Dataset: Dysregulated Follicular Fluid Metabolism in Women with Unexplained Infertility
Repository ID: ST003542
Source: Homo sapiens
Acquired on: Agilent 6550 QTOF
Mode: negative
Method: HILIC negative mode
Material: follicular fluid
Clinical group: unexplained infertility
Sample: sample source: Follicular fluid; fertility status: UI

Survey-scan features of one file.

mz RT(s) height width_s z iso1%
543.1771 84 5.0e3 26 - -
265.1442 89 7.5e4 26 - -
181.0477 89 5.0e4 22 1 9
593.2086 89 4.2e4 14 1 28
878.6410 89 2.5e4 26 1 51
557.2330 89 1.6e4 14 1 30
285.0366 89 9.7e3 18 - -
892.6536 89 9.6e3 26 1 46
310.0884 89 9.6e3 14 - -
397.1025 89 8.1e3 29 - -
357.0945 89 6.7e3 33 - -
465.2994 89 6.4e3 14 - -
864.6294 89 5.1e3 30 - -
855.6483 89 5.1e3 50 1 59
845.6227 94 3.8e4 32 1 54
429.1247 94 2.1e4 37 1 19
551.2985 94 2.0e4 17 1 32
771.2703 94 1.9e4 17 - -
819.6068 94 1.7e4 35 - -
793.5871 94 9.9e3 36 - -
857.6661 94 8.2e3 57 1 55
496.1675 94 7.6e3 30 - -
773.2701 94 7.5e3 17 - -
795.6259 94 5.5e3 40 - -
609.1819 94 5.2e3 32 - -
905.5910 94 5.1e3 32 1 57
577.1308 98 5.9e5 26 1 31
613.1066 98 1.8e5 21 1 28
485.1530 98 1.5e4 48 1 25
551.1634 98 1.5e4 22 1 29
767.5472 98 5.3e3 57 - -
833.6199 98 5.1e3 40 1 56
847.6371 102 7.7e4 40 1 45
737.5301 102 7.7e4 42 1 39
325.1805 102 4.6e4 26 1 18
241.0085 102 3.0e4 26 - -
687.5374 102 1.6e4 42 1 49
443.1061 102 1.5e4 48 1 22
821.6150 102 1.5e4 36 1 43
557.4514 102 1.2e4 21 - -
765.5574 102 1.1e4 36 - -
243.0057 102 1.1e4 26 - -
747.5591 102 1.1e4 52 - -
515.1829 102 8.2e3 47 1 27
735.5156 102 8.1e3 47 1 58
559.4660 102 8.1e3 17 - -
797.6447 102 7.6e3 46 1 45
191.0175 102 6.7e3 17 - -
347.2544 102 5.5e3 13 - -
311.1647 106 4.0e4 26 - -
595.4879 106 2.2e4 18 1 38
669.4512 106 1.0e4 17 - -
623.1817 106 8.6e3 68 1 34
593.4724 106 8.4e3 14 1 45
575.4615 106 5.7e3 27 1 38
395.1832 106 5.4e3 19 - -
763.5420 106 5.3e3 36 - -
367.1541 116 2.7e4 25 1 20
174.0428 116 5.7e3 29 - -
789.2800 120 5.6e3 31 1 48
405.1639 126 8.9e4 25 1 19
407.1733 126 6.0e4 30 1 16
383.3482 126 1.3e4 25 - -
369.1678 126 1.2e4 21 - -
183.0034 126 8.2e3 26 - -
173.0424 126 7.6e3 61 - -
567.2923 126 5.3e3 26 - -
397.3630 126 5.2e3 30 - -
816.5244 131 3.9e4 26 1 43
844.5530 131 3.0e4 26 1 47
329.0965 131 1.8e4 25 1 15
842.5338 131 1.5e4 26 1 48
393.1270 131 1.5e4 31 1 20
840.5234 131 1.4e4 31 - -
838.9320 131 1.4e4 30 - -
293.1738 131 1.3e4 26 - -
309.1675 131 1.2e4 31 1 18
427.3740 131 9.4e3 31 1 26
413.0970 131 6.7e3 55 1 27
415.1911 131 6.2e3 52 - -
363.1021 131 5.6e3 62 - -
820.5534 137 4.4e4 36 - -
818.5340 137 3.3e4 31 - -
399.3431 137 2.8e4 30 1 22
265.1438 137 2.3e4 119 1 14
413.3587 137 1.6e4 36 1 29
830.5802 137 1.2e4 36 1 47
826.5518 137 8.8e3 31 - -
828.5631 137 8.4e3 31 - -
353.0967 137 6.7e3 31 - -
168.0312 141 1.0e6 25 1 4
792.5248 141 6.5e4 36 - -
218.0224 141 5.4e4 25 1 6
802.5509 141 2.0e4 30 1 46
401.0816 141 1.9e4 25 1 18
187.0039 141 1.7e4 30 - -
228.0507 141 1.2e4 25 - -
804.5638 141 1.0e4 30 - -
975.5789 141 9.7e3 25 - -
977.5868 141 6.9e3 19 - -
